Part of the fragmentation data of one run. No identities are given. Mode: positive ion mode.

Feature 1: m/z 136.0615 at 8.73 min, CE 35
[136.0619,999] [91.0550,50]

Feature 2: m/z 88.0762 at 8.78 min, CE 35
[72.0815,999] [72.0782,175] [59.0025,160] [73.0853,150]

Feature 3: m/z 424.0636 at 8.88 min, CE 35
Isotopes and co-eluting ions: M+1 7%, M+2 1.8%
[142.0264,999] [142.0683,15] [141.9781,13] [142.0502,11]

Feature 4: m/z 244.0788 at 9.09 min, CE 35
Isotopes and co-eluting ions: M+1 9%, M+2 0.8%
[203.0525,999] [239.0613,17] [203.1244,12] [202.9698,11]

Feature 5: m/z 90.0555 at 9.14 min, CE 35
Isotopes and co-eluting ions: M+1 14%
[72.0815,999] [90.0557,255] [68.5435,143] [59.5319,119] [63.6669,117]

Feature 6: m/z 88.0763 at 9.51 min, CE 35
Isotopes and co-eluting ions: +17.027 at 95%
[72.0814,999] [58.7049,131] [68.2622,125] [73.2059,123] [76.4471,118]
[66.7673,114] [78.5516,110] [60.2352,106]

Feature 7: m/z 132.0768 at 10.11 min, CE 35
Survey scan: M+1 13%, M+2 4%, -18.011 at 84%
[90.0554,999] [132.0767,855] [86.0970,231] [86.0608,117]

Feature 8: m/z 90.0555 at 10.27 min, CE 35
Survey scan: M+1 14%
[72.0815,999]

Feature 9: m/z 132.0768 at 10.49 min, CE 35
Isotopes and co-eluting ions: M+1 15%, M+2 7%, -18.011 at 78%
[90.0555,999] [132.0776,962] [86.0971,344] [86.0609,148] [68.0425,66]

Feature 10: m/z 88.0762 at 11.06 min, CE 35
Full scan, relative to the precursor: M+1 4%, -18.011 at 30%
[72.0814,999] [75.8633,152] [86.3774,135] [52.1371,134] [54.7889,133]
[78.3217,131] [57.1306,130]

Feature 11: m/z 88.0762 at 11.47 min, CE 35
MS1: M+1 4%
[72.0815,999] [63.4619,154] [59.3124,142] [50.2779,120]

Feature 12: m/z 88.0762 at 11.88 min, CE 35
[72.0814,999] [86.1621,177] [54.0064,173] [69.1300,170] [69.0722,166]
[74.7755,166] [58.5976,156] [52.8574,134]

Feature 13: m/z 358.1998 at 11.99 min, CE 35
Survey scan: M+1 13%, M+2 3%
[212.0949,999] [212.1815,13] [212.0609,12] [212.0199,11]

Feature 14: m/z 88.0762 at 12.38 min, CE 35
[72.0815,999] [62.2517,129] [55.3165,120] [50.8607,116]

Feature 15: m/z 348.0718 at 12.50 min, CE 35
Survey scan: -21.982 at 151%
[238.0526,999] [91.2861,845] [176.4905,487] [246.9153,453] [89.2263,424]
[62.4381,413] [113.8224,411] [72.2616,403] [106.2592,392] [133.6025,386]
[71.6132,375] [140.3661,357]

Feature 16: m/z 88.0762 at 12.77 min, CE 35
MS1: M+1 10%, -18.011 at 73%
[72.0817,999] [52.9704,175] [52.9052,167] [53.0764,167]

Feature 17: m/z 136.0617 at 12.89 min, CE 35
[136.0618,999] [91.2868,117] [84.7356,77] [52.6641,52]

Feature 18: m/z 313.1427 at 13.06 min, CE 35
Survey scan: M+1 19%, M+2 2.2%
[91.0547,999] [149.0233,428] [193.1353,51] [176.0271,46] [176.1073,24]
[221.1310,24] [91.0765,22] [174.8285,17] [81.0866,17] [91.0315,16]
[71.9410,15] [69.9918,14] [56.0505,14] [95.9905,13]

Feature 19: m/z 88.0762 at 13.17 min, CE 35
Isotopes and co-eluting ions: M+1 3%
[72.0814,999] [65.8535,226] [61.1044,216] [84.2463,211]

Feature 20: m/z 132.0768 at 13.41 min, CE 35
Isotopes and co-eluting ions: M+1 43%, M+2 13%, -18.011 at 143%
[90.0555,999] [132.0762,585] [86.0971,478] [86.0609,112] [50.0102,86]

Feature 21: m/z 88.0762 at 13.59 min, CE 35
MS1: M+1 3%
[72.0813,999] [59.6434,142]

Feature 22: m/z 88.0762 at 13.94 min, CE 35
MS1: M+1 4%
[72.0815,999] [60.7879,140]

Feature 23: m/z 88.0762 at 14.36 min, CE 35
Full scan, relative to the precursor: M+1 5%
[72.0816,999] [52.0929,227] [78.6567,208] [59.3262,192] [58.0913,189]

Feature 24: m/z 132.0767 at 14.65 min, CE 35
[132.0770,999] [90.0557,889] [86.0973,453] [125.8278,342] [114.0554,305]

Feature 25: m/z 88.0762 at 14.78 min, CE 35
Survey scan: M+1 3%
[72.0816,999] [80.6692,208] [60.0223,185] [70.7739,172] [61.6886,168]
[51.1985,165]

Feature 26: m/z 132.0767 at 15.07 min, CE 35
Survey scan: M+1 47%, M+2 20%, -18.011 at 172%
[86.0971,999] [90.0555,904] [132.0770,635] [69.0707,183]

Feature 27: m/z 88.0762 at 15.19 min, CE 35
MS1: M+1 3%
[72.0816,999] [82.0191,247] [63.2917,231] [84.5097,229]

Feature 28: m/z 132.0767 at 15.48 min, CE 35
[86.0970,999] [132.0768,810] [90.0552,695] [76.0235,238] [56.9177,231]

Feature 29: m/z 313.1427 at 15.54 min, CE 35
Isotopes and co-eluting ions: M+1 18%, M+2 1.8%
[91.0547,999] [149.0233,402] [193.1345,52] [176.1078,39] [176.0257,35]
[91.0772,22] [158.0152,19] [221.1288,19] [194.1183,19] [91.0305,18]
[148.9716,18] [159.8177,18] [96.9236,16] [168.8688,15]

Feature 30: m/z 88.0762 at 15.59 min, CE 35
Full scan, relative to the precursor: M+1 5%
[72.0814,999] [59.4929,152] [51.8668,133] [59.7799,130]

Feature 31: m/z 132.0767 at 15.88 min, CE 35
[86.0972,999] [132.0768,903] [86.0606,730] [90.0556,671] [86.0432,439]
[75.9935,336]

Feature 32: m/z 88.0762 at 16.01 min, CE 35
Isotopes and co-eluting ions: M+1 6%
[72.0815,999] [55.1878,240] [51.7360,195] [50.9844,187]

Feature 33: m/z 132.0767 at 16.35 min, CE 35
[90.0556,999] [86.0972,934] [132.0768,641] [86.0609,636] [109.0414,409]
[124.0134,408]

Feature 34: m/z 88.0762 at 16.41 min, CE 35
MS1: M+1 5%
[72.0815,999] [82.0006,208] [59.0013,190]

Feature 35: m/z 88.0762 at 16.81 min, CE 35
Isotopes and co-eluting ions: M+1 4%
[72.0816,999] [61.3924,145] [84.1659,144]

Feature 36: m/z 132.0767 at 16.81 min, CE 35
[86.0970,999] [132.0768,815] [90.0555,809] [102.0036,384] [74.0646,364]

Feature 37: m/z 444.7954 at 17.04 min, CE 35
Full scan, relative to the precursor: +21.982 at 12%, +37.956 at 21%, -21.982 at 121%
[176.8754,999] [160.9013,235] [282.8399,73] [209.2258,21] [303.2040,21]
[297.1626,21] [120.9116,20] [305.3328,20] [312.2368,20] [324.3457,19]

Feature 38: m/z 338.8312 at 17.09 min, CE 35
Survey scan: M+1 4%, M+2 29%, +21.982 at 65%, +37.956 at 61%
[176.8753,999] [94.9301,46] [176.8129,17] [160.9012,11]

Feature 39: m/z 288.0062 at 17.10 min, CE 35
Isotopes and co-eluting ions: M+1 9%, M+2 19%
[243.9822,999] [198.9232,535] [127.9581,301] [128.1624,299] [156.0107,287]
[119.0860,283] [116.0124,274] [212.0687,256] [112.0287,222]

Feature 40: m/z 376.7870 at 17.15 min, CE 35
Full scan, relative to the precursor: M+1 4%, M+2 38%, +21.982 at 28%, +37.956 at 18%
[176.8753,999] [176.9427,14] [176.8158,12]

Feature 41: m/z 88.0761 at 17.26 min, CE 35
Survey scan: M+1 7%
[72.0813,999] [53.9706,132] [85.5841,130] [52.9789,123]

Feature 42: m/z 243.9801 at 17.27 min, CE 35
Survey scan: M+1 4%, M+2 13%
[180.9628,999] [170.6457,997] [170.1246,975] [91.2885,960] [104.4058,908]
[54.3116,904] [81.6562,897] [84.5723,836] [63.8390,749] [62.9701,709]

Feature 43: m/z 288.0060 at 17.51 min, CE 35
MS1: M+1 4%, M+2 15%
[243.9818,999] [119.0863,669] [86.0889,502] [177.9922,431] [134.9353,419]
[88.8781,384] [90.0416,382] [50.9496,334]

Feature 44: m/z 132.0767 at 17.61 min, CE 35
[86.0976,999] [132.0774,705] [90.0560,362] [86.0609,348] [68.9066,269]

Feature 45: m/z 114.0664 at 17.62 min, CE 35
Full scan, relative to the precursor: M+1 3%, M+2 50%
[114.0663,999] [86.0720,137]

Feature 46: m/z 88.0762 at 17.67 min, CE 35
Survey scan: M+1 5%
[72.0817,999] [64.8502,207] [57.2623,188] [52.5670,171]

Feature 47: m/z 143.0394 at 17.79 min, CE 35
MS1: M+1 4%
[120.0238,999] [97.0082,148] [102.0136,36] [97.1020,28] [143.0397,28]
[78.9974,23] [98.0606,22] [112.0820,21] [58.9754,21]

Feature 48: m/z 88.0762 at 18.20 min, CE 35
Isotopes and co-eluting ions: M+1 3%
[72.0813,999] [75.6118,205] [78.8405,189] [65.0992,181] [80.9753,180]
[67.7890,174] [80.2081,171] [78.0189,168] [53.7848,164] [57.4923,160]

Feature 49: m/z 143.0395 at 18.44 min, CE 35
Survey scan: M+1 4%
[120.0238,999] [97.0080,164] [102.0139,26] [98.0605,21] [120.0599,21]
[89.0770,15]

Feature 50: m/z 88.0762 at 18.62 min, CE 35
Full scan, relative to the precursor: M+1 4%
[72.0815,999] [52.4247,166] [54.0274,151] [76.8946,150] [56.4162,138]

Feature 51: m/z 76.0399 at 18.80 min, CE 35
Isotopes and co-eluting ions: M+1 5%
[76.0399,999] [54.2106,957] [59.6675,763] [58.7195,745]

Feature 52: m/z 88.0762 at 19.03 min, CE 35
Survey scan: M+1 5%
[72.0815,999] [80.7200,169] [64.7670,168] [54.2265,165] [73.7398,161]
[60.6260,157] [58.3526,154] [57.8269,145]

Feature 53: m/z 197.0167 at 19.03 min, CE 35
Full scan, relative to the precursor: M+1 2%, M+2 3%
[174.9852,999] [174.0010,994] [150.9772,106] [192.0122,92] [132.9667,76]
[168.9873,65]

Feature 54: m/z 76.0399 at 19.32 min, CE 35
[76.0401,999] [58.0659,743] [64.3373,519] [52.9762,516] [60.0006,499]
[50.7916,463]

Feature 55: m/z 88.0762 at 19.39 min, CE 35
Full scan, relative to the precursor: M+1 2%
[72.0814,999]

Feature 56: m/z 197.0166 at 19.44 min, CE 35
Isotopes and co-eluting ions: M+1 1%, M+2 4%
[174.0011,999] [174.9850,921] [150.9765,108] [168.9867,70] [192.0122,57]
[155.9904,53] [132.9665,42] [156.9743,40] [112.9701,33] [63.9378,26]

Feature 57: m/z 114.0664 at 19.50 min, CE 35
[114.0665,999] [86.0720,132]

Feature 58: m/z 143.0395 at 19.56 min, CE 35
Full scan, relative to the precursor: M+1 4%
[120.0237,999] [97.0079,149] [143.0398,33] [102.0133,32] [97.0650,21]

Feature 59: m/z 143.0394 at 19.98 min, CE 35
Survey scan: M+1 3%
[120.0238,999] [97.0082,144] [102.0136,50] [143.0400,37] [78.9977,30]
[98.0605,26] [102.0219,24] [119.9858,21] [105.8729,16] [86.9406,14]
[51.9906,13] [55.0707,12]

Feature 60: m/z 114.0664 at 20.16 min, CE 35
[114.0665,999] [96.0035,128] [76.0059,113]

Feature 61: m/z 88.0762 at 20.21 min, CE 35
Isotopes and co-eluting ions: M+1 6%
[72.0814,999] [70.4834,139] [69.2649,133] [52.2812,131] [56.7689,118]

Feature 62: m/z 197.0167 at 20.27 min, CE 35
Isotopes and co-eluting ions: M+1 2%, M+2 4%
[174.9849,999] [174.0010,998] [150.9767,126] [132.9659,107] [168.9867,75]
[156.9743,61] [192.0119,56] [155.9906,45] [152.9081,42] [85.9102,40]
[114.9550,39] [131.1072,38] [109.9694,35] [79.9499,29]

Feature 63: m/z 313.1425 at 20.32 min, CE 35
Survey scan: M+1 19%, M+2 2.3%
[91.0547,999] [149.0233,439] [176.0261,41] [193.1342,32] [176.1078,26]
[194.1180,25] [158.0157,23] [91.0309,23] [136.1130,20] [91.0767,20]
[134.0607,18] [160.8514,17] [56.0504,17] [117.1169,16]

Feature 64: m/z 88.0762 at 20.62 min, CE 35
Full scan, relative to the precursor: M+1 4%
[72.0813,999] [70.1007,158] [61.9085,139] [68.0841,139]

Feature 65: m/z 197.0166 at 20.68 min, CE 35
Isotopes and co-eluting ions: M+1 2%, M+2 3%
[174.0009,999] [174.9850,990] [150.9767,140] [192.0126,103] [132.9659,44]
[156.9749,39] [168.9875,36] [66.8906,24]

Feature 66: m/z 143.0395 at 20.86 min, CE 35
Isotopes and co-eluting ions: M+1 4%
[120.0238,999] [97.0081,128] [143.0401,26] [102.0134,18] [100.0250,17]

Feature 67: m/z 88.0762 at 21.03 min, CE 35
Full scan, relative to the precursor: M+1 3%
[72.0815,999] [73.0847,232] [57.0155,228] [84.2089,199] [56.7452,169]

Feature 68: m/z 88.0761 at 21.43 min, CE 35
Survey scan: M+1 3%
[72.0815,999] [73.0848,218] [71.9700,167] [64.2116,166] [71.6344,157]

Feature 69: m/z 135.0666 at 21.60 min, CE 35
[106.5331,999] [121.7904,876] [132.2179,784] [121.3814,782] [80.5649,766]
[50.9734,639]

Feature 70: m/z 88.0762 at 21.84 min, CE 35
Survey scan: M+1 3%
[72.0816,999] [74.4697,255] [83.5685,229] [72.5065,218] [69.6728,210]
[57.6388,200]

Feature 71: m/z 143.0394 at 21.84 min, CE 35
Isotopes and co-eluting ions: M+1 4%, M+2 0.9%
[120.0238,999] [97.0080,159] [102.0137,39] [98.0607,26] [78.9976,25]
[120.0569,17]

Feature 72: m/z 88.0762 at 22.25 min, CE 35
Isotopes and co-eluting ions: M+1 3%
[72.0820,999] [53.2322,249] [57.5680,229] [71.4369,216]

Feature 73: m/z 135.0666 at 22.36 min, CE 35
[118.0087,999] [123.9029,897] [104.0454,891] [52.9804,711]

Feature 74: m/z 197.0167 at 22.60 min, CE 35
[174.9849,999] [174.0010,881] [150.9771,156] [132.9664,123] [168.9875,79]
[192.0110,67] [155.9903,45] [89.9259,36]

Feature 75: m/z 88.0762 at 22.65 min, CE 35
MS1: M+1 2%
[72.0815,999] [74.8012,215] [72.0450,213] [65.1703,196] [58.7949,185]
[62.9745,185] [66.5785,170] [56.6895,147] [51.8505,137]

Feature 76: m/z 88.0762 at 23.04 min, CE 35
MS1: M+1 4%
[72.0814,999] [57.3105,131]

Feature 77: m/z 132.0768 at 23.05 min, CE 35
[132.0771,999] [86.0972,744] [90.0558,685] [127.0403,283] [97.0745,276]
[64.9276,260] [75.0825,247]

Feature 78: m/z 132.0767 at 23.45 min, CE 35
[90.0559,999] [86.0975,769] [132.0772,603] [80.0103,234] [64.9202,198]

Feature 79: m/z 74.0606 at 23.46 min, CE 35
[68.1680,999] [62.3703,916] [53.7405,844] [56.1091,758]

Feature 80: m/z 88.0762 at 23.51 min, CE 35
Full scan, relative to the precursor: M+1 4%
[72.0814,999] [70.5874,149] [67.4658,144] [75.5979,140]

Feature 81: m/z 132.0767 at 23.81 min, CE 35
[90.0556,999] [132.0771,794] [86.0970,599] [98.0936,265] [96.9682,265]

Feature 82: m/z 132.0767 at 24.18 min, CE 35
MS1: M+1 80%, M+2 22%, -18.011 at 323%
[132.0771,999] [90.0557,746] [86.0970,548] [84.0960,250] [65.0664,212]
[69.9818,202]

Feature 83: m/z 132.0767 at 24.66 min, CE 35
[132.0771,999] [90.0556,760] [86.0972,661] [101.9339,475] [106.9752,409]
[63.9913,336]

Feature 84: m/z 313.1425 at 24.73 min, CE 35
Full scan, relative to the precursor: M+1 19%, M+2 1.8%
[91.0547,999] [149.0233,394] [193.1334,74] [176.1078,42] [239.1392,33]
[221.1289,32] [148.1123,23] [91.0794,18] [164.1076,15] [91.0325,13]
[56.0503,12] [166.1222,12] [207.1881,12]

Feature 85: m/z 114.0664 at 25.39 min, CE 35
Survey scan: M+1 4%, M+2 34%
[114.0665,999] [86.0719,114]

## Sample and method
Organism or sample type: Mus musculus
Instrument: Thermo Q Exactive Orbitrap
Treatment: 13C-glucose infusion of dam for 3 hours
Material: fetal brain
Health: normal pregnancy (euglycemic)
Time: embryonic day 18
Genotype: wild type dam
Sample: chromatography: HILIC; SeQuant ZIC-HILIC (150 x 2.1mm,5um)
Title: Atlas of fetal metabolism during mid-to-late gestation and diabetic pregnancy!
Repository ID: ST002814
